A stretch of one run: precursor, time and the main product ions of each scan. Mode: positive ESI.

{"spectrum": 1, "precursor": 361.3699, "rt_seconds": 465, "mz_values": [105.0334, 117.0697, 122.1158, 133.0865, 135.0479, 145.0219, 163.0746, 164.0790, 165.0779, 222.1138, 297.0389, 321.2062], "intensity_values": [30, 2, 3, 2, 3, 2, 100, 9, 2, 3, 3, 3]}

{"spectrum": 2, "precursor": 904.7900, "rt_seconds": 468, "mz_values": [115.1089, 135.0987, 173.1555, 177.1472, 207.1312, 343.1957, 344.1761, 347.2777, 365.1281, 366.1299, 406.3222, 432.7688, 538.4171, 637.4896, 638.6246, 889.4500, 901.6170, 902.7311], "intensity_values": [38, 32, 100, 40, 41, 36, 35, 33, 33, 36, 36, 38, 33, 33, 33, 40, 46, 62]}

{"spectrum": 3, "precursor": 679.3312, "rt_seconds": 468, "mz_values": [78.9430, 133.0980, 243.0606, 253.2293, 336.0984, 337.1047, 338.1070, 339.1116, 344.2351, 365.1360, 366.1373, 367.1377, 411.2746, 469.3623, 645.4103, 660.6572, 677.4602], "intensity_values": [2, 2, 2, 2, 2, 48, 13, 2, 2, 100, 30, 8, 2, 2, 3, 2, 3]}

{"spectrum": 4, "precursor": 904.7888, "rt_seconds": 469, "mz_values": [116.1143, 117.0911, 137.0956, 173.1548, 217.1941, 231.1968, 232.1950, 289.2323, 290.2488, 337.0988, 347.2686, 367.2832, 405.3064, 541.4565, 577.3546, 872.4309, 887.6702, 901.6163], "intensity_values": [26, 23, 14, 100, 13, 17, 17, 22, 16, 12, 15, 13, 15, 13, 13, 12, 15, 15]}

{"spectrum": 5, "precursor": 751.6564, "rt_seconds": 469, "mz_values": [115.1103, 117.0911, 173.1528, 174.1446, 175.1311, 224.1659, 289.2345, 305.1631, 337.0993, 374.0314, 394.8184, 439.3447, 517.3231, 563.3685, 743.0825, 744.6575, 747.4869, 749.4594], "intensity_values": [81, 100, 67, 48, 41, 48, 41, 48, 70, 41, 44, 44, 52, 48, 44, 43, 65, 43]}

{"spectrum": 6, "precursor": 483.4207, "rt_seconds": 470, "mz_values": [109.8469, 125.0942, 139.0721, 141.1140, 143.1047, 153.0947, 171.0983, 172.1028, 173.1555, 202.1135, 227.1266, 288.0850, 319.0716, 392.2074, 435.3676, 445.3638, 460.7952, 481.3868], "intensity_values": [35, 35, 35, 65, 35, 42, 87, 38, 42, 37, 100, 35, 37, 40, 40, 55, 48, 47]}

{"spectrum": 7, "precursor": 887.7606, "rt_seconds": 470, "mz_values": [99.0825, 115.1110, 117.0912, 173.1163, 173.1537, 174.1550, 175.1310, 231.1943, 232.1973, 233.1716, 289.2318, 290.2381, 291.2139, 310.2304, 347.2807, 349.2527, 524.3724, 545.3448], "intensity_values": [12, 29, 23, 10, 98, 31, 25, 100, 15, 22, 28, 16, 14, 12, 21, 10, 12, 12]}

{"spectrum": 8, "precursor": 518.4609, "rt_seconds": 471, "mz_values": [97.0977, 107.0930, 109.0980, 125.0967, 188.0834, 227.1276, 228.1319, 245.1378, 313.2721, 331.2895, 360.1170, 365.1220, 400.2053, 434.2379, 483.3665, 484.3671, 485.3706, 496.2389], "intensity_values": [6, 6, 8, 12, 5, 37, 16, 38, 38, 7, 6, 5, 5, 5, 100, 17, 15, 5]}

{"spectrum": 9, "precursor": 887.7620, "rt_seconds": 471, "mz_values": [115.1120, 116.1139, 117.0913, 173.1531, 174.1535, 175.1315, 231.1948, 232.1976, 233.1703, 247.1867, 249.2027, 289.2367, 290.2413, 292.2182, 347.2805, 405.3264, 407.3052, 425.3231], "intensity_values": [27, 8, 19, 100, 20, 20, 58, 18, 7, 7, 7, 35, 8, 12, 17, 6, 6, 7]}

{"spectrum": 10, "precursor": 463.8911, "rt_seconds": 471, "mz_values": [115.1113, 117.0907, 173.1532, 185.1310, 214.1547, 233.1721, 243.1749, 269.7169, 272.2005, 272.6955, 289.2353, 301.2173, 452.8488, 453.3553, 453.8572, 455.3244, 455.8280, 456.3241], "intensity_values": [55, 13, 84, 22, 53, 17, 64, 17, 31, 13, 13, 16, 37, 28, 22, 100, 83, 23]}

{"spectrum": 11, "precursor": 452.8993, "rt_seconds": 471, "mz_values": [115.1114, 117.0906, 173.1526, 174.1563, 175.1301, 214.1531, 231.1957, 232.2020, 243.1750, 262.1942, 269.7187, 270.2237, 272.7012, 289.2360, 291.2220, 298.7366, 349.2567, 405.3252], "intensity_values": [32, 35, 100, 15, 32, 43, 47, 17, 29, 15, 30, 20, 19, 30, 16, 16, 18, 34]}

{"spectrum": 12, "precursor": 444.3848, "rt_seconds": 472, "mz_values": [101.0955, 115.1095, 117.0910, 173.1528, 175.1327, 176.1369, 231.1922, 232.1880, 233.1743, 271.2040, 291.2130, 292.2182, 349.2574, 367.2755, 407.3103, 425.3091, 441.3055, 441.3723], "intensity_values": [10, 38, 100, 89, 81, 13, 22, 12, 69, 10, 30, 11, 42, 10, 12, 15, 13, 13]}

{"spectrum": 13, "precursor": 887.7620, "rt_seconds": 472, "mz_values": [115.1113, 116.1139, 117.0898, 173.1537, 174.1562, 175.1305, 231.1962, 232.1983, 233.1767, 249.2039, 289.2365, 290.2407, 291.2167, 347.2783, 348.2797, 349.2563, 405.3217, 599.4375], "intensity_values": [24, 3, 8, 100, 7, 9, 47, 11, 9, 4, 26, 5, 5, 10, 4, 4, 7, 3]}

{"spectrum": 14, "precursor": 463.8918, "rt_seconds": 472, "mz_values": [115.1110, 173.1535, 174.1562, 185.1344, 214.1552, 231.1938, 243.1758, 272.1972, 289.2370, 298.7395, 444.3310, 452.8505, 453.3524, 453.8548, 455.3283, 455.8280, 456.3277, 456.8315], "intensity_values": [43, 57, 13, 12, 52, 27, 37, 13, 18, 15, 17, 26, 17, 12, 100, 52, 15, 15]}

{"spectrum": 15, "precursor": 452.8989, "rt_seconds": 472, "mz_values": [115.1101, 117.0907, 173.1532, 174.1540, 175.1315, 185.1336, 214.1534, 231.1942, 233.1724, 243.1778, 269.7197, 270.2154, 289.2376, 291.2143, 298.7366, 347.2782, 405.3228, 429.2770], "intensity_values": [81, 70, 100, 30, 49, 45, 82, 83, 84, 46, 22, 23, 23, 36, 29, 25, 20, 21]}

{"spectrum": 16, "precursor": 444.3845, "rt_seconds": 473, "mz_values": [115.0754, 115.1102, 117.0901, 173.1526, 174.1488, 175.1327, 176.1352, 231.1938, 233.1746, 234.1792, 262.1942, 291.2170, 292.2194, 349.2597, 350.2577, 367.2638, 407.2946, 408.3057], "intensity_values": [12, 56, 65, 65, 28, 100, 11, 21, 34, 30, 10, 58, 10, 35, 8, 9, 9, 11]}

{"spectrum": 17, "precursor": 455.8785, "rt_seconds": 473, "mz_values": [115.1114, 117.0925, 173.1537, 174.1576, 175.1322, 185.1310, 214.1542, 231.1955, 233.1753, 241.2004, 243.1768, 272.1979, 289.2379, 291.2169, 371.2455, 452.8459, 453.3443, 453.8504], "intensity_values": [28, 23, 100, 18, 21, 31, 61, 49, 25, 15, 14, 25, 25, 16, 12, 16, 19, 14]}

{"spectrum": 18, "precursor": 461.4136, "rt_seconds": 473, "mz_values": [115.1106, 117.0902, 173.1534, 174.1568, 214.1532, 231.1959, 233.1719, 243.1744, 272.2009, 272.7014, 289.2343, 301.2171, 330.2400, 452.8486, 453.3537, 455.3282, 455.8304, 456.3331], "intensity_values": [31, 12, 73, 10, 33, 21, 18, 21, 11, 9, 11, 13, 8, 50, 21, 100, 39, 8]}

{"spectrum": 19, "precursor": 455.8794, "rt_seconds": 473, "mz_values": [115.1115, 117.0900, 173.1525, 174.1534, 175.1347, 185.1337, 214.1555, 231.1949, 233.1743, 243.1781, 272.1959, 289.2364, 291.2209, 301.2150, 349.2606, 429.2831, 452.8488, 453.8479], "intensity_values": [81, 24, 100, 18, 20, 20, 77, 33, 29, 31, 34, 34, 32, 17, 18, 19, 28, 16]}

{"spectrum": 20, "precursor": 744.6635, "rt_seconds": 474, "mz_values": [111.1196, 115.1096, 133.0846, 173.1552, 174.1548, 175.1347, 233.1740, 243.1657, 269.7151, 272.1969, 272.7055, 291.2093, 301.7136, 337.1031, 347.2764, 350.2625, 485.3422, 727.5629], "intensity_values": [19, 55, 49, 100, 36, 29, 32, 31, 33, 21, 21, 25, 33, 27, 21, 19, 29, 41]}

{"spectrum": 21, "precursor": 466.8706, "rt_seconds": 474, "mz_values": [115.1111, 117.0901, 173.1530, 185.1345, 214.1548, 243.1749, 272.1938, 272.7032, 289.2386, 301.7171, 371.2383, 455.3278, 455.8306, 456.3299, 463.8434, 464.3424, 464.8416, 465.3413], "intensity_values": [68, 48, 85, 32, 55, 65, 48, 35, 20, 23, 27, 87, 88, 47, 94, 100, 23, 20]}

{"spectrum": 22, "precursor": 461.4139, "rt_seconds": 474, "mz_values": [115.1116, 117.0903, 173.1532, 174.1583, 185.1338, 214.1550, 231.1940, 233.1738, 243.1758, 269.7160, 270.2201, 272.1960, 330.2366, 452.8488, 453.3512, 453.8535, 455.3295, 455.8271], "intensity_values": [19, 10, 54, 9, 10, 30, 17, 9, 28, 10, 8, 30, 12, 55, 19, 12, 100, 65]}

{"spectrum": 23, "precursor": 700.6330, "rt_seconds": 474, "mz_values": [105.0331, 133.0863, 163.0762, 177.1107, 202.1642, 203.1718, 275.2029, 309.1730, 314.3055, 343.1490, 353.2079, 371.2292, 383.2382, 443.2576, 459.2568, 683.5344, 684.5310, 685.5356], "intensity_values": [29, 24, 41, 45, 24, 28, 26, 24, 36, 34, 29, 30, 23, 23, 38, 100, 79, 44]}

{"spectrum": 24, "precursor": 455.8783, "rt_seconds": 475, "mz_values": [115.1111, 117.0897, 173.1519, 174.1564, 175.1319, 176.1348, 185.1317, 214.1554, 231.1941, 232.1962, 233.1743, 241.1990, 243.1741, 249.2106, 361.3326, 429.2807, 452.8490, 453.3496], "intensity_values": [54, 26, 100, 16, 26, 15, 49, 47, 44, 24, 29, 27, 33, 14, 15, 17, 20, 39]}

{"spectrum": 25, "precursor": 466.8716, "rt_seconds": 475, "mz_values": [115.1116, 117.0917, 173.1546, 185.1353, 214.1541, 233.1747, 243.1732, 301.2203, 301.7130, 455.3263, 455.8310, 456.3279, 456.8296, 463.8370, 464.3405, 464.8390, 465.3063, 465.3374], "intensity_values": [38, 27, 56, 30, 40, 27, 29, 32, 31, 76, 56, 57, 27, 100, 62, 34, 26, 48]}

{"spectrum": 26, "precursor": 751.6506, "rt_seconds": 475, "mz_values": [117.0902, 173.1510, 175.1376, 227.1223, 231.1900, 272.1900, 289.2399, 337.1111, 430.2694, 686.0218, 728.0400, 743.0581, 743.5688, 745.5496, 748.6387, 749.4855, 749.5250, 749.5614], "intensity_values": [98, 100, 41, 41, 80, 89, 69, 41, 41, 48, 43, 59, 49, 44, 48, 54, 49, 61]}

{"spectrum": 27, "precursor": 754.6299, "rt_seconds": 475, "mz_values": [115.1109, 117.0904, 135.1169, 159.1353, 173.1522, 175.1325, 231.1933, 263.1444, 365.1216, 366.6657, 367.2712, 743.5489, 745.5432, 751.2794, 751.5687, 752.0728, 752.5794, 753.0880], "intensity_values": [7, 8, 5, 7, 13, 6, 7, 5, 9, 5, 5, 5, 7, 6, 58, 100, 28, 18]}

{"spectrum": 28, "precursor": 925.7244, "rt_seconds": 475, "mz_values": [157.1078, 236.9646, 238.9561, 268.9238, 319.9229, 320.9087, 321.9329, 339.9431, 342.9213, 453.9477, 454.9438, 565.9624, 677.9734, 789.9861, 790.9931, 922.0121, 923.0181, 924.0161], "intensity_values": [8, 14, 10, 13, 9, 10, 10, 10, 10, 12, 8, 11, 18, 12, 16, 100, 40, 11]}

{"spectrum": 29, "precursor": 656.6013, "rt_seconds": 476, "mz_values": [133.0838, 161.1156, 177.1090, 225.2549, 233.1726, 265.1653, 269.2865, 291.2130, 313.3012, 337.0966, 338.1086, 339.1058, 357.3355, 358.3397, 415.2503, 639.5026, 640.5046, 641.5095], "intensity_values": [19, 12, 21, 12, 12, 12, 17, 11, 14, 13, 19, 16, 11, 15, 14, 100, 37, 16]}

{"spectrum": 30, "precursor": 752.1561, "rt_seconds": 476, "mz_values": [115.1121, 117.0900, 173.1537, 175.1328, 185.1338, 233.1739, 234.1745, 272.1934, 276.2462, 365.1398, 405.3181, 429.2790, 743.0438, 746.0300, 749.5476, 750.4242, 750.4724, 750.6089], "intensity_values": [46, 20, 100, 26, 27, 28, 30, 19, 19, 26, 20, 26, 29, 22, 29, 20, 19, 27]}

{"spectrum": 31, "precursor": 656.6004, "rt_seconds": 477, "mz_values": [113.1047, 117.0890, 133.0833, 135.1009, 175.1307, 226.1259, 233.1638, 265.1709, 292.2167, 309.1824, 313.3139, 337.1038, 339.1073, 340.9450, 358.3402, 415.2613, 639.4999, 640.5106], "intensity_values": [16, 26, 21, 13, 14, 13, 21, 21, 14, 20, 18, 21, 31, 15, 24, 18, 100, 59]}

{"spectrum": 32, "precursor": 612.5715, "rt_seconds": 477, "mz_values": [133.0847, 177.1125, 179.1213, 205.1464, 212.0782, 265.1728, 267.1722, 269.2789, 313.3076, 314.3132, 357.3303, 371.2273, 401.3638, 441.4099, 489.4068, 595.4756, 596.4774, 597.4944], "intensity_values": [29, 21, 9, 10, 9, 9, 11, 11, 11, 11, 18, 9, 12, 10, 9, 100, 48, 10]}

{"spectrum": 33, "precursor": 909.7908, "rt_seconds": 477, "mz_values": [173.1550, 174.1616, 192.1847, 231.0616, 231.1930, 232.2020, 271.1451, 348.2832, 406.3248, 605.0086, 679.4874, 889.6795, 894.6035, 904.6995, 905.6937, 906.6971, 907.6176, 907.6964], "intensity_values": [26, 13, 8, 7, 6, 11, 8, 11, 7, 6, 9, 11, 6, 9, 100, 96, 18, 26]}

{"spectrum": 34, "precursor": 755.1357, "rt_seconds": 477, "mz_values": [115.1129, 117.0924, 173.1502, 231.1928, 233.1717, 298.7442, 347.2757, 365.1314, 369.2623, 503.3582, 734.5197, 743.0609, 751.5715, 752.0732, 752.5785, 753.0695, 753.5262, 753.5856], "intensity_values": [10, 14, 28, 7, 8, 6, 7, 9, 6, 6, 7, 6, 68, 100, 43, 26, 8, 11]}

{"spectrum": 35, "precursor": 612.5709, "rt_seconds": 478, "mz_values": [133.0844, 161.1165, 177.1117, 221.1386, 265.1654, 269.2793, 283.1724, 309.1967, 313.3135, 327.1967, 353.2128, 357.3357, 358.3394, 371.2223, 372.2271, 595.4772, 596.4819, 597.4791], "intensity_values": [17, 6, 16, 10, 10, 4, 5, 6, 11, 8, 7, 16, 5, 15, 5, 100, 37, 9]}

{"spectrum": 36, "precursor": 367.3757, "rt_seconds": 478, "mz_values": [95.0846, 108.0892, 145.0979, 147.1166, 159.1171, 173.1330, 179.1853, 217.2048, 219.2054, 243.1003, 261.2590, 339.7019, 365.1364], "intensity_values": [2, 2, 2, 2, 3, 2, 2, 3, 6, 7, 2, 3, 100]}

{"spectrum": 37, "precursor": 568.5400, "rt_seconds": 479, "mz_values": [133.0858, 155.1774, 161.1156, 177.1122, 195.1221, 221.1377, 269.2844, 309.1914, 313.3096, 314.3124, 327.2025, 328.2063, 357.3352, 358.3375, 507.4367, 551.4517, 552.4544, 553.4522], "intensity_values": [13, 4, 3, 12, 4, 7, 5, 3, 11, 5, 31, 4, 14, 4, 5, 100, 42, 7]}

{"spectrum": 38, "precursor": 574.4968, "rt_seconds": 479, "mz_values": [119.0831, 141.1171, 261.1057, 274.1819, 289.1458, 337.1069, 347.1331, 365.1373, 431.2396, 441.1636, 441.3808, 555.4293, 571.3559], "intensity_values": [38, 32, 68, 31, 27, 100, 32, 35, 31, 31, 32, 27, 27]}

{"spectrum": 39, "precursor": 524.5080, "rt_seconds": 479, "mz_values": [108.0829, 133.0851, 175.1321, 177.1092, 221.1393, 225.2523, 239.1521, 273.2083, 283.1738, 284.1707, 313.3116, 314.3056, 358.3382, 420.3771, 507.4249, 508.4282, 509.4366, 522.5906], "intensity_values": [4, 16, 11, 16, 10, 7, 5, 4, 26, 5, 6, 6, 6, 7, 100, 39, 9, 5]}

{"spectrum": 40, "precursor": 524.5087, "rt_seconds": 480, "mz_values": [131.0672, 133.0859, 134.0875, 177.1098, 195.1245, 221.1382, 225.2582, 265.1564, 269.2863, 283.1760, 284.1777, 313.3086, 357.3354, 358.3397, 463.3990, 507.4242, 508.4286, 509.4322], "intensity_values": [3, 19, 3, 11, 3, 5, 4, 4, 5, 26, 3, 11, 8, 3, 3, 100, 37, 8]}

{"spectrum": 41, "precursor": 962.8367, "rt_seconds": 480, "mz_values": [93.0291, 115.0733, 115.1111, 117.0868, 171.0871, 173.1545, 231.1938, 289.2358, 291.2048, 301.0717, 321.1277, 341.1249, 362.1573, 477.9640, 581.4464, 587.7581, 629.4328, 959.5239], "intensity_values": [43, 39, 65, 78, 43, 78, 88, 100, 39, 41, 43, 53, 41, 39, 47, 41, 41, 41]}

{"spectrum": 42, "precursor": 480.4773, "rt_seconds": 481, "mz_values": [115.1116, 133.0864, 141.1133, 141.1610, 173.1513, 177.1111, 195.1216, 225.2539, 239.1495, 240.1499, 269.2820, 313.3102, 357.3349, 419.3720, 435.3690, 463.3992, 464.4013, 465.4034], "intensity_values": [3, 21, 3, 3, 3, 10, 3, 3, 30, 5, 3, 8, 4, 3, 3, 100, 27, 6]}

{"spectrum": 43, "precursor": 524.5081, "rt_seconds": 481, "mz_values": [120.0920, 133.0851, 135.1033, 169.1113, 177.1127, 178.1178, 239.1443, 269.2823, 283.1734, 313.3120, 357.3367, 449.3065, 463.4010, 507.4279, 508.4312, 509.4359, 521.2151, 522.5938], "intensity_values": [8, 15, 7, 7, 7, 8, 11, 10, 31, 20, 10, 7, 13, 100, 31, 14, 11, 9]}

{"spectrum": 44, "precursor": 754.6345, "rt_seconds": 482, "mz_values": [109.1002, 115.1104, 117.0909, 157.1215, 173.1528, 231.1933, 233.1721, 387.2770, 737.4758, 743.0719, 743.5653, 751.1609, 751.5753, 752.0741, 752.3091, 752.4420, 752.5776, 753.0804], "intensity_values": [3, 19, 8, 4, 10, 7, 9, 3, 4, 3, 8, 3, 86, 100, 4, 3, 46, 22]}

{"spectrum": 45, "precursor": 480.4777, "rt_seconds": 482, "mz_values": [115.1103, 117.0924, 133.0852, 159.1356, 173.1511, 175.1299, 177.1081, 178.1178, 221.1436, 231.1929, 239.1481, 240.1526, 289.2345, 313.3080, 419.3724, 463.3978, 464.4017, 465.4094], "intensity_values": [10, 9, 19, 7, 21, 17, 8, 7, 5, 10, 15, 5, 7, 5, 6, 100, 34, 8]}

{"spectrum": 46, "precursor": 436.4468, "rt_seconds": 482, "mz_values": [107.0730, 111.1186, 133.0849, 141.1702, 177.1109, 195.1219, 225.2584, 269.2914, 313.3101, 331.3096, 357.3366, 419.3727, 419.4725, 420.3762, 421.3748, 421.3811], "intensity_values": [5, 3, 11, 2, 8, 30, 2, 3, 9, 2, 4, 100, 2, 17, 5, 6]}

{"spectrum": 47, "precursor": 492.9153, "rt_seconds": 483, "mz_values": [115.1118, 117.0905, 173.1537, 214.1556, 231.1933, 243.1775, 269.7179, 272.1954, 289.2380, 301.2194, 330.2341, 481.8698, 482.3749, 484.3460, 484.8478, 490.3857, 490.8870, 491.3853], "intensity_values": [40, 21, 51, 18, 27, 16, 23, 31, 18, 33, 17, 77, 71, 100, 83, 23, 27, 18]}

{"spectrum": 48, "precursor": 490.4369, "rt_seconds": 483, "mz_values": [115.1119, 117.0913, 173.1526, 174.1571, 175.1317, 193.1473, 214.1582, 231.1947, 243.1768, 269.7197, 272.2011, 301.2173, 481.8693, 482.3700, 482.8716, 484.3513, 484.8518, 485.3526], "intensity_values": [19, 21, 32, 11, 10, 9, 18, 20, 11, 20, 16, 14, 100, 41, 23, 44, 24, 13]}

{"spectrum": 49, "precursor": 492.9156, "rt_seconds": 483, "mz_values": [115.1115, 117.0904, 173.1531, 185.1342, 214.1546, 231.1950, 243.1752, 272.1943, 301.2164, 481.8708, 482.3753, 482.8750, 484.3490, 484.8519, 485.3533, 490.3858, 490.8840, 491.3879], "intensity_values": [45, 16, 59, 14, 27, 29, 31, 26, 27, 97, 68, 27, 100, 61, 29, 28, 26, 16]}

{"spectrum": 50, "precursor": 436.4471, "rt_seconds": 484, "mz_values": [107.0746, 133.0862, 141.1667, 151.0975, 153.1609, 177.1145, 195.1225, 225.2628, 265.2520, 282.0731, 313.3069, 331.3224, 333.3412, 393.3425, 417.0849, 419.3752, 420.3764, 421.3812], "intensity_values": [8, 30, 8, 6, 6, 14, 40, 9, 6, 7, 11, 6, 6, 7, 7, 100, 18, 8]}

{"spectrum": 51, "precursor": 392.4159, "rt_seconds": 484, "mz_values": [107.0680, 111.1092, 119.0854, 127.1546, 133.0874, 134.0884, 151.0964, 152.0998, 169.1914, 183.2103, 225.2598, 269.2811, 281.0456, 315.3129, 375.3002, 375.3455, 376.3481, 377.3287], "intensity_values": [9, 5, 5, 6, 13, 11, 81, 5, 9, 5, 6, 5, 5, 6, 5, 100, 20, 10]}

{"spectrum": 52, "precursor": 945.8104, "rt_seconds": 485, "mz_values": [115.1114, 117.0915, 159.1384, 173.1530, 174.1562, 175.1311, 231.1945, 232.1987, 233.1747, 289.2370, 290.2379, 291.2172, 309.2234, 347.2761, 349.2608, 405.3209, 425.3082, 483.3452], "intensity_values": [38, 7, 5, 100, 16, 16, 75, 11, 18, 38, 7, 11, 5, 11, 6, 10, 4, 5]}

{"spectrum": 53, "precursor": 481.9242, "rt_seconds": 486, "mz_values": [115.1115, 117.0906, 173.1534, 174.1554, 175.1331, 214.1550, 231.1954, 233.1742, 241.1982, 243.1764, 269.7179, 270.2213, 272.1955, 289.2363, 298.7390, 301.2175, 347.2792, 405.3210], "intensity_values": [46, 21, 100, 10, 17, 28, 36, 20, 10, 14, 15, 11, 11, 18, 13, 9, 14, 8]}

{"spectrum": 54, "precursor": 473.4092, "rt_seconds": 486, "mz_values": [115.1109, 117.0912, 173.1531, 175.1319, 176.1343, 203.1620, 231.1964, 232.1920, 233.1741, 234.1770, 291.2181, 292.2197, 349.2576, 350.2634, 407.2988, 425.3077, 465.3409, 466.3518], "intensity_values": [66, 74, 100, 77, 10, 11, 17, 8, 75, 15, 42, 7, 29, 8, 31, 9, 10, 9]}

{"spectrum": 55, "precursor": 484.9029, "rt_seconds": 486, "mz_values": [115.1115, 117.0902, 173.1529, 174.1563, 175.1330, 185.1340, 214.1541, 231.1951, 233.1754, 243.1759, 269.7173, 272.1952, 272.6987, 301.2183, 347.2761, 405.3228, 481.8720, 482.3738], "intensity_values": [49, 48, 100, 20, 41, 20, 90, 49, 30, 52, 24, 36, 17, 18, 18, 23, 22, 29]}

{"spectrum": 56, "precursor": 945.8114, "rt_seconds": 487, "mz_values": [115.1113, 116.1145, 117.0910, 159.1372, 173.1538, 174.1565, 175.1316, 231.1957, 232.1986, 233.1747, 249.2032, 289.2376, 290.2418, 291.2158, 347.2772, 348.2802, 349.2628, 405.3197], "intensity_values": [21, 6, 6, 3, 100, 11, 7, 55, 9, 10, 7, 25, 7, 7, 12, 4, 4, 4]}

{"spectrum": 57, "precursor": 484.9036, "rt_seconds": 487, "mz_values": [115.1118, 117.0905, 173.1528, 185.1343, 214.1542, 231.1948, 232.1969, 233.1762, 243.1759, 272.1989, 289.2365, 291.2176, 298.7373, 301.2171, 347.2793, 405.3217, 481.8744, 482.3700], "intensity_values": [47, 27, 100, 29, 58, 43, 15, 21, 26, 23, 20, 13, 12, 12, 18, 12, 24, 26]}

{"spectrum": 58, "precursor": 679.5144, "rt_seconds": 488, "mz_values": [142.9700, 177.0888, 228.1334, 233.0726, 283.2629, 283.2863, 337.1045, 338.1064, 339.1140, 340.1158, 365.1344, 366.1401, 367.1378, 367.2031, 381.3610, 647.0219, 652.4343, 676.6091], "intensity_values": [4, 3, 4, 3, 6, 4, 49, 12, 3, 3, 100, 22, 7, 6, 4, 3, 3, 4]}

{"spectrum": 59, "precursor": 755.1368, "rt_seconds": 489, "mz_values": [115.0712, 115.1112, 117.0917, 173.1533, 231.1983, 269.7240, 291.2170, 356.7847, 405.3221, 429.2798, 744.0626, 745.5641, 746.5235, 751.5731, 752.0760, 752.5794, 753.0771, 753.5771], "intensity_values": [4, 10, 15, 18, 5, 4, 5, 4, 5, 4, 5, 4, 4, 83, 100, 89, 26, 11]}

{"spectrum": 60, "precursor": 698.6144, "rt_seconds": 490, "mz_values": [131.1053, 175.1282, 233.1751, 244.1690, 266.1625, 273.1851, 284.1940, 291.2184, 309.1956, 311.2942, 312.2977, 343.1476, 463.2399, 559.4052, 594.4530, 663.4448, 681.5126, 682.5185], "intensity_values": [10, 14, 12, 9, 8, 8, 11, 8, 9, 100, 63, 8, 8, 9, 10, 8, 31, 20]}

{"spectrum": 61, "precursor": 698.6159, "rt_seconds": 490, "mz_values": [133.0835, 164.0741, 186.1265, 233.1770, 243.1348, 245.1665, 273.1885, 299.7382, 311.2944, 312.2957, 313.3013, 387.2269, 449.3274, 681.5141, 682.5142, 691.4597, 695.5285, 697.0057], "intensity_values": [15, 9, 16, 17, 9, 11, 10, 11, 100, 31, 14, 10, 11, 31, 14, 10, 10, 24]}

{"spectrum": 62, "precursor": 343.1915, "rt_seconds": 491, "mz_values": [79.9353, 93.0713, 105.0337, 124.0613, 163.0754, 164.0783, 214.9223, 218.1904, 309.2054, 311.2153, 341.1843], "intensity_values": [6, 6, 41, 6, 100, 19, 5, 6, 5, 5, 6]}

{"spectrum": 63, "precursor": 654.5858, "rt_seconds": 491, "mz_values": [89.0813, 123.1174, 228.1543, 311.2950, 312.2989, 336.9222, 337.1046, 338.1069, 339.1155, 353.8549, 370.0315, 429.3709, 495.3667, 549.4241, 637.4857, 638.4946, 651.3579, 651.4382], "intensity_values": [5, 5, 6, 100, 26, 5, 72, 27, 8, 8, 6, 6, 6, 6, 32, 7, 6, 11]}

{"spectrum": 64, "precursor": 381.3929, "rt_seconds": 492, "mz_values": [106.9079, 113.0751, 117.0659, 119.0858, 121.1071, 124.1198, 138.1334, 145.1013, 157.0989, 159.1160, 171.1156, 173.1299, 179.1824, 199.1481, 207.2160, 241.1942, 275.2751, 349.2028], "intensity_values": [63, 71, 95, 78, 61, 59, 61, 100, 85, 63, 56, 98, 73, 59, 71, 76, 83, 63]}

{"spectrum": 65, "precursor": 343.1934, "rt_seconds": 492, "mz_values": [105.0339, 106.0388, 123.9394, 133.0795, 163.0741, 164.0781, 165.0789, 177.1179, 193.1560, 263.0673, 293.2114, 309.2051], "intensity_values": [46, 13, 6, 7, 100, 17, 13, 6, 7, 6, 5, 6]}

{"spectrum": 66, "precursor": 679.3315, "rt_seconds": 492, "mz_values": [131.0711, 133.0933, 172.0636, 175.1329, 309.2855, 329.2660, 337.1067, 338.1095, 365.1356, 366.1370, 366.2549, 367.1414, 398.0404, 400.6507, 435.3654, 676.4394, 676.6224, 677.4651], "intensity_values": [3, 3, 3, 6, 3, 3, 47, 8, 100, 18, 3, 6, 3, 3, 5, 3, 3, 3]}

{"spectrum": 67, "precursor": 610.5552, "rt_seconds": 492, "mz_values": [147.1218, 177.1100, 215.1437, 230.1618, 235.0710, 298.2906, 311.2944, 312.2955, 337.1120, 344.3232, 383.3307, 497.3466, 508.5782, 529.3436, 589.4508, 593.4656, 594.4637, 595.4821], "intensity_values": [4, 3, 4, 3, 5, 4, 100, 20, 4, 3, 3, 4, 4, 3, 3, 15, 8, 3]}

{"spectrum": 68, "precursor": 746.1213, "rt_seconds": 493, "mz_values": [115.1109, 117.0897, 173.1538, 174.1590, 175.1313, 231.1946, 233.1780, 269.7199, 270.2215, 289.2361, 298.7446, 307.7455, 327.7620, 330.2399, 743.0587, 743.5595, 744.0662, 744.5586], "intensity_values": [57, 18, 63, 11, 27, 38, 22, 27, 10, 19, 13, 10, 11, 13, 100, 73, 45, 33]}

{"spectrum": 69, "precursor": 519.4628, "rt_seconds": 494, "mz_values": [115.1121, 117.0890, 173.1528, 175.1315, 231.1929, 233.1767, 243.1693, 269.7203, 272.1932, 301.2091, 311.2960, 405.3193, 510.8915, 511.3940, 511.8951, 513.3719, 513.8762, 514.3745], "intensity_values": [12, 9, 20, 10, 24, 14, 12, 14, 12, 13, 9, 10, 100, 48, 22, 32, 10, 11]}

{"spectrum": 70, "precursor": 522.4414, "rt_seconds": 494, "mz_values": [115.1118, 173.1515, 214.1542, 231.1966, 233.1753, 243.1699, 272.2016, 311.2946, 387.3010, 429.2763, 510.8964, 511.3947, 511.8953, 513.3696, 513.8730, 514.3753, 519.4047, 519.9070], "intensity_values": [28, 48, 19, 28, 19, 19, 20, 29, 19, 21, 66, 100, 39, 45, 49, 37, 77, 77]}

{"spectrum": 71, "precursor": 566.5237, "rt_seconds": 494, "mz_values": [109.1000, 157.1229, 166.1176, 175.0969, 215.1664, 233.1704, 290.7231, 311.2950, 312.2988, 331.2586, 336.2912, 347.1921, 349.2697, 367.2678, 549.4376, 550.4523, 551.4393, 563.4438], "intensity_values": [7, 10, 8, 7, 6, 11, 7, 100, 35, 6, 7, 7, 13, 6, 33, 11, 8, 6]}

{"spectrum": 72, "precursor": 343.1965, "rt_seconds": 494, "mz_values": [105.0322, 108.0849, 163.0756, 164.0768, 217.0376, 271.0271, 297.8856, 309.1668, 323.2242, 327.1877, 340.4091], "intensity_values": [53, 7, 100, 21, 7, 9, 6, 7, 5, 6, 6]}

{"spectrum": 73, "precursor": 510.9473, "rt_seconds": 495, "mz_values": [115.1116, 117.0909, 173.1529, 175.1340, 231.1943, 232.1974, 233.1737, 243.1739, 251.1875, 269.7211, 270.2167, 289.2385, 291.2105, 298.7428, 330.2456, 347.2775, 405.3233, 445.3117], "intensity_values": [30, 30, 100, 23, 58, 15, 18, 20, 16, 24, 15, 24, 16, 18, 15, 15, 25, 14]}

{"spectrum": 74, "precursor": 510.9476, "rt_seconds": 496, "mz_values": [115.1115, 117.0912, 173.1526, 174.1551, 175.1330, 214.1558, 231.1956, 233.1752, 241.1996, 243.1759, 269.7189, 270.2196, 272.1974, 289.2361, 291.2166, 298.7397, 347.2828, 405.3241], "intensity_values": [61, 36, 100, 18, 19, 30, 48, 33, 22, 21, 24, 18, 23, 24, 15, 37, 14, 17]}

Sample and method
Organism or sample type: Homo sapiens
MS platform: maXis
Preparation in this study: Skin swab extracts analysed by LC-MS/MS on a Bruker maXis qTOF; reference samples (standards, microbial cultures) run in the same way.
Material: skin swab
Title: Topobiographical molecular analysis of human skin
